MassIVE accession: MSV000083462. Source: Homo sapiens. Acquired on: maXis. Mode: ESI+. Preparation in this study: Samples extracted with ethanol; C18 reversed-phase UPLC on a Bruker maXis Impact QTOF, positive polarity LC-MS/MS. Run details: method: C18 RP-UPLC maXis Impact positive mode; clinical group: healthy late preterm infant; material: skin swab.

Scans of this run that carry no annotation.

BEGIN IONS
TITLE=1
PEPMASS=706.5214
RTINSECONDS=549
365.139 100
117.092 20
108.087 18
175.136 18
137.108 13
115.075 13
366.145 12
703.539 12
157.125 11
703.469 11
233.178 10
87.045 9
99.083 7
385.334 6
END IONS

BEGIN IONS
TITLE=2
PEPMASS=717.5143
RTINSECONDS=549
447.296 100
117.092 83
389.253 83
505.340 63
621.428 63
563.384 56
175.135 47
679.466 36
233.176 28
313.200 26
157.104 25
680.470 24
564.384 21
390.261 21
END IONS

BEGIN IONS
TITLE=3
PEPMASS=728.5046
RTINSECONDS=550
728.505 100
563.384 2
447.300 2
233.178 2
725.471 1
724.974 1
186.126 1
175.137 1
117.091 1
621.438 1
505.344 1
389.256 1
679.467 1
157.125 1
END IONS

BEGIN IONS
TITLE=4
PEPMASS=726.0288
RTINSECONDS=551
723.403 100
117.093 83
724.475 80
447.302 71
505.341 66
563.386 59
679.468 58
175.134 55
389.254 54
621.426 49
724.405 46
723.598 42
157.105 38
233.175 33
END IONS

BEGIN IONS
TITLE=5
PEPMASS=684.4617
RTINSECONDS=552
684.461 100
381.387 30
645.642 22
366.145 16
646.639 16
365.141 13
661.460 11
382.389 10
367.146 9
364.365 8
337.107 8
680.950 6
295.016 6
647.639 6
END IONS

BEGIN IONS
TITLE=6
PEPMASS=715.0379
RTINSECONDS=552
447.299 100
389.256 97
505.340 89
117.092 86
563.383 77
175.135 66
621.426 65
331.212 45
679.471 45
186.127 44
313.202 35
233.178 35
157.103 34
448.301 30
END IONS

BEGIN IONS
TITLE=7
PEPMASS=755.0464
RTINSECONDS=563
621.424 100
447.295 92
505.336 83
563.383 83
389.255 58
679.464 56
175.132 55
186.126 52
737.514 50
448.301 44
117.092 38
313.203 38
331.216 36
157.107 34
END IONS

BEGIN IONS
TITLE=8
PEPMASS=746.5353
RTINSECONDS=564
505.340 100
447.298 97
389.254 84
563.381 79
117.091 75
621.426 64
175.133 62
679.469 54
737.509 42
313.199 37
186.126 37
115.076 34
233.175 32
157.106 31
END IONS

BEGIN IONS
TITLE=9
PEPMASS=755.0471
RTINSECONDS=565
447.297 100
563.382 97
505.340 81
679.468 67
389.256 66
115.077 52
737.508 52
175.134 52
117.091 48
621.427 42
331.213 30
506.351 29
561.367 27
680.463 26
END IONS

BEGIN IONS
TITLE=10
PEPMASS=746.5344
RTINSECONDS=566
389.255 100
447.297 87
117.092 78
505.340 77
563.382 73
115.076 66
621.427 64
679.467 58
175.135 53
233.177 44
331.212 40
737.512 39
157.105 38
186.125 34
END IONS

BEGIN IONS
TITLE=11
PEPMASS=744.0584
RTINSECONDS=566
447.297 100
505.341 88
389.254 84
621.422 79
117.091 76
175.134 71
679.467 67
563.380 64
115.078 60
233.176 43
737.506 42
331.211 42
445.281 41
157.105 34
END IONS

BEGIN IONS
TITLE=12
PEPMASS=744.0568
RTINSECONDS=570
742.502 100
115.076 17
447.299 16
389.252 14
117.093 13
621.427 13
505.339 12
387.239 11
563.380 10
679.470 9
445.282 8
186.123 7
503.321 7
99.083 7
END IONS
